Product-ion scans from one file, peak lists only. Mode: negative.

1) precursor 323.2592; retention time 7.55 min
<mzs>323.2594</mzs>
<intensities>100</intensities>

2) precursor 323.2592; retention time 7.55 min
<mzs>279.2694 323.2592</mzs>
<intensities>100 97</intensities>

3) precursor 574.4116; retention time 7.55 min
<mzs>130.0875 172.0981 574.4124</mzs>
<intensities>39 9 100</intensities>

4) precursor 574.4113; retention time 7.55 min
<mzs>130.0873 172.0978 574.4128</mzs>
<intensities>100 7 92</intensities>

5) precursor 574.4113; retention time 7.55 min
<mzs>323.2591 324.2625 574.4113</mzs>
<intensities>29 8 100</intensities>

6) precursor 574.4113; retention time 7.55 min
<mzs>130.0873 172.0978 574.4120</mzs>
<intensities>41 10 100</intensities>

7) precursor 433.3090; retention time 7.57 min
<mzs>433.3090</mzs>
<intensities>100</intensities>

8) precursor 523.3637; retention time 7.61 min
<mzs>523.3638</mzs>
<intensities>100</intensities>

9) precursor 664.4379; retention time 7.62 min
<mzs>99.9259 115.9208 364.1716 366.1865 384.1978 398.1771 664.4393</mzs>
<intensities>100 8 2 3 12 4 59</intensities>

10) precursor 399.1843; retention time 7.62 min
<mzs>71.0137 115.9208 116.9286 283.2648 353.3430 399.1856</mzs>
<intensities>2 100 2 2 2 11</intensities>

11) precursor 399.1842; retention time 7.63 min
<mzs>99.9258 115.9208 116.9286</mzs>
<intensities>3 100 2</intensities>

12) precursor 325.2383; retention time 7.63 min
<mzs>325.2382</mzs>
<intensities>100</intensities>

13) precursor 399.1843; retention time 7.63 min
<mzs>71.0137 115.9207 283.2645 353.3419 399.1859</mzs>
<intensities>4 100 5 2 8</intensities>

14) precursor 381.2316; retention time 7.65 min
<mzs>381.2316</mzs>
<intensities>100</intensities>

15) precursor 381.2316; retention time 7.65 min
<mzs>96.9601 381.2321</mzs>
<intensities>15 100</intensities>

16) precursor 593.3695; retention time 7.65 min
<mzs>593.3694</mzs>
<intensities>100</intensities>

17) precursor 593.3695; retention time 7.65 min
<mzs>151.1129 169.1235 279.2330 593.3702</mzs>
<intensities>19 19 52 100</intensities>

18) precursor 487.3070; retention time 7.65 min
<mzs>441.3015</mzs>
<intensities>100</intensities>

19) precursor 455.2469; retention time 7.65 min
<mzs>99.0086 99.9258 115.9207 116.9286 355.3219 405.2123 407.2253 423.2252 425.2350 433.2062 437.2365 451.2164 455.2472</mzs>
<intensities>1 10 19 23 2 1 1 1 1 1 9 3 100</intensities>

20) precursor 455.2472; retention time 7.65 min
<mzs>99.0091 99.9259 115.9208 116.9287 355.3225 405.2114 407.2261 425.2394 437.2370 451.2169 455.2475</mzs>
<intensities>1 11 20 22 3 1 1 1 9 3 100</intensities>

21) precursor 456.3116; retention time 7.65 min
<mzs>99.9259 100.9260 115.9208 116.9207 116.9287 117.9287 338.2854 370.2743 438.2397 452.2163 456.3146</mzs>
<intensities>62 29 85 33 100 52 14 4 26 4 48</intensities>

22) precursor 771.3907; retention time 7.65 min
<mzs>771.3911</mzs>
<intensities>100</intensities>

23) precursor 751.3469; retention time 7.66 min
<mzs>605.4435 641.4206 643.4196 677.3967 679.3947 713.3724 715.3714 751.3411</mzs>
<intensities>18 40 18 34 37 22 78 100</intensities>

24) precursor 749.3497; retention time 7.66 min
<mzs>255.2332 311.2231 605.4427 641.4196 677.3962 713.3727 749.3442</mzs>
<intensities>4 7 11 51 68 87 100</intensities>

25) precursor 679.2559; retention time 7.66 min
<mzs>679.2558</mzs>
<intensities>100</intensities>

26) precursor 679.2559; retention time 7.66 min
<mzs>78.9589 178.8846 180.9003 196.8951 679.2570</mzs>
<intensities>6 13 5 100 71</intensities>

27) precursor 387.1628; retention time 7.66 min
<mzs>387.3083</mzs>
<intensities>100</intensities>

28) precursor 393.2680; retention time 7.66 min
<mzs>106.9809 393.2685</mzs>
<intensities>27 100</intensities>

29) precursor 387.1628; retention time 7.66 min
<mzs>387.3089</mzs>
<intensities>100</intensities>

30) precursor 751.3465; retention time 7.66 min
<mzs>605.4442 641.4198 677.3958 679.3953 713.3734 715.3705 751.3398</mzs>
<intensities>23 45 37 42 27 83 100</intensities>

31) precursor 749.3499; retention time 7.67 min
<mzs>351.1864 352.1898 353.1833 354.1866 355.1801 355.3217 356.3250 357.3280 368.3167 369.3201 429.3008 443.3169 445.2957 749.3506</mzs>
<intensities>17 3 11 2 2 100 24 3 6 1 2 1 2 2</intensities>

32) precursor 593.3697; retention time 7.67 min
<mzs>151.1129 169.1235 213.1136 279.2332 593.3707</mzs>
<intensities>16 15 4 43 100</intensities>

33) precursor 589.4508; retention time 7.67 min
<mzs>589.4505</mzs>
<intensities>100</intensities>

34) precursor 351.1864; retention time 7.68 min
<mzs>79.9574 96.9603</mzs>
<intensities>10 100</intensities>

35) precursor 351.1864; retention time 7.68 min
<mzs>351.2220</mzs>
<intensities>100</intensities>

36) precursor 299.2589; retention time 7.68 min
<mzs>299.2589</mzs>
<intensities>100</intensities>

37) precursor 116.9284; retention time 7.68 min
<mzs>99.9259 100.9259 116.9287</mzs>
<intensities>25 1 100</intensities>

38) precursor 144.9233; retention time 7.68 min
<mzs>100.9335 113.9262 115.9207 144.9233</mzs>
<intensities>16 6 100 23</intensities>

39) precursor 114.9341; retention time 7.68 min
<mzs>97.9315 99.9259 114.9343</mzs>
<intensities>17 4 100</intensities>

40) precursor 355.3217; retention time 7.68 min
<mzs>355.3217</mzs>
<intensities>100</intensities>

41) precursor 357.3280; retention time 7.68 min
<mzs>355.3217 357.3280</mzs>
<intensities>100 3</intensities>

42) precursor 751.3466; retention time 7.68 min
<mzs>605.4442 641.4196 677.3958 679.3953 713.3710 715.3709</mzs>
<intensities>39 68 51 52 33 100</intensities>

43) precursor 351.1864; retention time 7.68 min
<mzs>311.1687 312.1719 313.2384 313.2747 314.2417 314.2782 325.1842 326.1876 337.2056 338.2088 339.2000 340.2031 351.1864</mzs>
<intensities>4 1 27 4 7 1 4 1 2 1 10 2 100</intensities>

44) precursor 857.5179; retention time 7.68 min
<mzs>857.5184</mzs>
<intensities>100</intensities>

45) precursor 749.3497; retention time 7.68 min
<mzs>152.9960 255.2332 311.2232 605.4431 641.4199 677.3962 713.3716</mzs>
<intensities>6 7 6 16 96 100 20</intensities>

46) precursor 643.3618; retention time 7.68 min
<mzs>643.3619</mzs>
<intensities>100</intensities>

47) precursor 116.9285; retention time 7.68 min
<mzs>99.9258 100.9260 116.9286</mzs>
<intensities>37 3 100</intensities>

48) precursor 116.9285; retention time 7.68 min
<mzs>99.9259 100.9260 116.9287</mzs>
<intensities>36 3 100</intensities>

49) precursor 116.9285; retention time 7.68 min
<mzs>99.9258 100.9259 116.9287</mzs>
<intensities>26 2 100</intensities>

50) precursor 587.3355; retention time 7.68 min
<mzs>587.3355</mzs>
<intensities>100</intensities>

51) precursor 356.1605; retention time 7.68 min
<mzs>99.9258 100.9260 115.9210 116.9207 116.9288 117.9289 209.9187 209.9418 308.3050 310.3200 338.3147 354.3102 356.1609</mzs>
<intensities>46 27 24 10 69 54 4 4 4 29 6 5 100</intensities>
